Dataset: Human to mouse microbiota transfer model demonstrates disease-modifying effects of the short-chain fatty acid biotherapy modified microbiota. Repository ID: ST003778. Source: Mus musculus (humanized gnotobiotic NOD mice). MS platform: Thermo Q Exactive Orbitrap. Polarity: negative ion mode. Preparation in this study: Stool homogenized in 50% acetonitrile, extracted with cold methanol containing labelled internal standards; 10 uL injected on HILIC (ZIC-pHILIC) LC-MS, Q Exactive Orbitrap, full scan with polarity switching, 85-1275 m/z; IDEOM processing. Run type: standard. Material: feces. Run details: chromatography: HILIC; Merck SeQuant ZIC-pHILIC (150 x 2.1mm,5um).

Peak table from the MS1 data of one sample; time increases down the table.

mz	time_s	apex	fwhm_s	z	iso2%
100.9785	966	3.8e4	16	-	-
581.7830	966	3.5e4	38	-	-
474.8028	966	3.4e4	49	-	-
94.9739	966	3.1e4	11	-	-
253.0322	967	1.2e5	18	-	-
156.9523	967	3.2e4	33	-	-
401.8708	968	3.3e4	81	-	-
940.6456	968	3.0e4	18	-	-
288.0745	969	4.5e4	74	-	-
138.9415	970	1.2e5	210	-	-
538.7803	971	3.2e4	62	-	-
267.0480	973	1.3e5	18	-	-
100.9737	973	3.3e4	30	-	-
94.9695	973	3.0e4	39	-	-
94.9866	975	3.3e4	13	-	-
307.8699	975	3.1e4	12	-	-
645.7599	975	3.0e4	12	-	-
189.9791	977	6.5e4	14	-	-
322.8709	978	3.7e4	25	-	-
353.8779	978	3.3e4	18	-	-
260.9986	982	6.7e4	16	-	-
140.0118	983	9.3e4	47	-	-
252.9473	984	3.3e4	24	-	-
352.8942	985	4.3e4	24	-	-
103.0037	987	1.4e5	18	-	-
409.8669	987	3.0e4	8	-	-
190.9727	988	7.4e4	26	-	-
524.8334	988	3.6e4	24	-	-
684.7389	988	2.9e4	41	-	-
535.2894	988	6.6e4	206	1	-
553.7970	988	3.0e4	6	-	-
160.9620	989	3.8e4	22	-	-
188.9658	989	3.4e4	170	-	-
94.9849	990	3.6e4	11	-	-
199.0012	991	5.5e4	23	-	-
206.9114	991	3.7e4	113	-	-
358.9114	991	3.1e4	20	-	-
100.9786	993	3.1e4	8	-	-
94.9872	997	2.9e4	9	-	-
96.9600	998	1.5e5	40	-	-
503.1616	998	1.2e5	26	1	-
220.8872	998	5.2e4	108	-	-
714.4762	1000	5.9e4	172	-	-
486.8146	1000	3.3e4	16	-	-
139.9756	1001	1.4e5	171	-	-
100.9782	1003	3.3e4	20	-	-
210.9317	1004	4.5e4	168	-	-
211.0337	1004	4.3e4	12	-	-
466.8169	1005	3.6e4	87	-	-
299.8822	1006	1.1e5	185	-	-
360.8514	1006	6.4e4	139	-	-
156.9521	1006	4.5e4	25	-	-
94.9871	1006	3.3e4	8	-	-
100.9925	1006	3.1e4	38	-	-
386.8661	1006	2.9e4	33	-	-
322.8706	1007	4.8e4	39	-	-
182.9313	1008	1.2e5	186	-	-
95.9855	1008	1.0e5	178	-	-
377.8403	1008	6.4e4	33	-	-
433.8302	1008	5.4e4	72	-	-
319.8784	1008	5.1e4	38	-	-
357.8429	1009	5.7e4	5	-	-
180.9582	1009	5.3e4	137	-	-
260.8799	1010	6.5e4	119	-	-
360.8272	1010	3.5e4	62	-	-
453.8331	1011	5.1e4	22	-	-
532.7636	1011	4.2e4	90	-	-
94.9914	1011	3.6e4	11	-	-
100.9740	1011	3.2e4	12	-	-
492.8303	1011	3.0e4	8	-	-
100.9965	1012	3.4e4	59	-	-
370.8483	1012	3.4e4	20	-	-
533.7785	1013	3.8e4	23	-	-
586.7599	1013	3.2e4	18	-	-
569.7712	1013	3.1e4	30	-	-
250.9207	1013	3.0e4	30	-	-
450.8148	1014	1.4e5	179	-	-
200.9420	1014	1.2e5	207	-	-
432.8141	1014	7.4e4	127	-	-
413.8331	1014	6.5e4	89	-	-
463.8070	1014	4.8e4	77	-	-
561.7839	1014	4.5e4	28	-	-
179.0562	1014	4.2e4	13	-	-
592.7795	1014	3.0e4	20	-	-
426.7984	1015	4.9e4	73	-	-
622.7530	1017	9.7e4	208	-	-
368.8386	1017	3.6e4	33	-	-
518.7965	1017	3.2e4	7	-	-
728.7157	1017	3.0e4	24	-	-
516.7893	1018	1.4e5	167	-	-
304.8595	1018	7.5e4	146	-	-
465.8182	1018	3.2e4	13	-	-
631.7575	1019	3.4e4	32	-	-
469.8022	1019	3.2e4	12	-	-
420.8234	1019	3.1e4	9	-	-
384.0323	1019	3.0e4	13	-	-
326.8512	1020	7.2e4	114	-	-
118.9576	1020	5.5e4	137	-	-
566.7590	1020	4.5e4	38	-	-
456.8608	1020	3.7e4	41	-	-
